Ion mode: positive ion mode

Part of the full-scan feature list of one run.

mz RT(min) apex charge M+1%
421.342 17.78 1.1e2 - -
481.433 17.78 1.0e2 - -
512.502 17.78 8.7e1 - -
511.484 17.78 8.2e1 - -
726.609 17.78 7.9e1 - -
610.168 17.78 7.3e1 - -
215.126 17.78 7.1e1 - -
554.432 17.78 6.7e1 - -
666.663 17.78 6.7e1 - -
442.419 17.78 6.6e1 - -
624.512 17.78 6.5e1 - -
336.297 17.78 5.8e1 - -
457.341 17.78 5.3e1 - -
834.219 17.78 5.2e1 - -
485.376 17.78 1.4e2 - -
523.479 17.78 1.4e2 - -
545.456 17.78 1.3e2 - -
488.396 17.78 8.0e1 - -
740.619 17.78 7.8e1 - -
502.406 17.78 7.6e1 - -
536.154 17.78 4.6e1 - -
669.578 17.80 7.6e1 - -
611.621 17.80 6.9e1 - -
625.636 17.82 5.3e1 - -
195.996 17.83 7.8e1 - -
173.964 17.84 8.7e1 - -
170.967 17.84 7.0e1 - -
267.835 17.84 4.6e1 - -
130.011 17.86 1.0e2 - -
111.521 17.86 4.2e1 - -
199.985 17.87 8.4e1 - -
125.963 17.87 7.6e1 - -
253.837 17.87 5.1e1 - -
254.912 17.87 4.6e1 - -
314.888 17.87 4.2e1 - -
171.995 17.88 1.1e2 - -
277.860 17.88 9.9e1 - -
301.890 17.88 5.3e1 - -
398.754 17.88 4.7e1 - -
153.988 17.88 4.1e1 - -
163.993 17.89 5.8e1 - -
308.881 17.89 4.5e1 - -
127.969 17.89 3.6e1 - -
109.023 17.89 4.3e1 - -
184.955 17.89 4.1e1 - -
169.981 17.90 1.2e2 - -
138.998 17.90 5.8e1 - -
126.968 17.90 4.9e1 - -
416.779 17.90 4.2e1 - -
102.017 17.91 5.6e1 - -
371.789 17.91 4.9e1 - -
176.973 17.91 4.2e1 - -
304.884 17.92 1.1e2 - -
156.973 17.92 9.6e1 - -
305.883 17.92 5.9e1 - -
199.989 17.92 5.7e1 - -
112.961 17.92 5.7e1 - -
328.890 17.92 5.5e1 - -
406.778 17.92 4.4e1 - -
408.783 17.93 1.4e2 1 23
277.865 17.93 8.8e1 - -
180.993 17.93 5.9e1 - -
153.001 17.93 5.7e1 - -
296.872 17.93 4.8e1 - -
163.995 17.94 5.0e1 - -
512.809 17.94 4.3e1 - -
143.044 17.94 3.6e1 - -
275.887 17.94 1.1e2 - -
254.860 17.94 9.0e1 - -
312.887 17.94 3.8e1 - -
525.707 17.94 3.8e1 - -
597.630 17.94 3.5e1 - -
297.881 17.95 1.2e2 - -
155.994 17.95 6.5e1 - -
408.778 17.96 1.4e2 1 23
147.971 17.96 1.2e2 1 16
263.867 17.96 7.0e1 - -
256.890 17.96 6.2e1 - -
145.933 17.96 5.6e1 - -
184.985 17.97 8.9e1 - -
110.521 17.97 8.4e1 - -
404.801 17.97 5.0e1 - -
165.987 17.97 4.2e1 - -
288.890 17.98 6.4e1 - -
129.960 17.98 4.6e1 - -
406.784 17.98 4.2e1 - -
114.969 17.99 1.3e2 - -
259.891 17.99 1.1e2 - -
260.877 17.99 5.1e1 - -
361.786 17.99 4.2e1 - -
276.898 18.00 7.8e1 - -
247.944 18.00 6.9e1 - -
102.015 18.00 6.0e1 - -
481.710 18.00 4.7e1 - -
276.893 18.00 7.2e1 - -
285.893 18.00 6.6e1 - -
256.852 18.00 4.6e1 - -
140.958 18.00 4.4e1 - -
223.988 18.00 3.7e1 - -
299.896 18.01 1.3e2 - -
200.998 18.01 4.8e1 - -
509.709 18.01 4.6e1 - -
318.790 18.02 6.4e1 - -
143.963 18.03 7.7e1 - -
115.969 18.04 7.1e1 - -
480.707 18.04 6.8e1 - -
244.871 18.05 4.6e1 - -
262.868 18.05 3.6e1 - -
155.992 18.05 3.9e1 - -
145.930 18.16 4.2e1 - -
259.890 18.17 4.4e1 - -
363.789 18.26 3.7e1 - -
159.971 18.27 7.0e1 - -
287.886 18.27 6.1e1 - -
158.003 18.31 6.6e1 - -
139.964 18.32 5.9e1 - -
182.980 18.35 8.1e1 - -
139.966 18.35 5.8e1 - -
287.890 18.36 3.8e1 - -
182.984 18.40 6.2e1 - -
145.934 18.44 3.9e1 - -
146.940 18.46 3.8e1 - -
135.945 18.49 3.7e1 - -
159.965 18.52 4.2e1 - -
128.952 18.54 6.1e1 - -
186.960 18.57 4.2e1 - -
182.970 18.58 5.0e1 - -
145.934 18.58 4.5e1 - -
145.931 18.61 4.7e1 - -
130.968 18.63 6.3e1 - -
142.962 18.71 3.8e1 - -
158.005 18.75 3.6e1 - -
146.939 18.76 5.7e1 - -
145.933 18.78 4.1e1 - -
135.947 18.98 6.4e1 - -
143.960 18.98 4.9e1 - -
128.954 18.99 4.3e1 - -
163.943 19.14 3.8e1 - -
128.951 19.29 4.6e1 - -
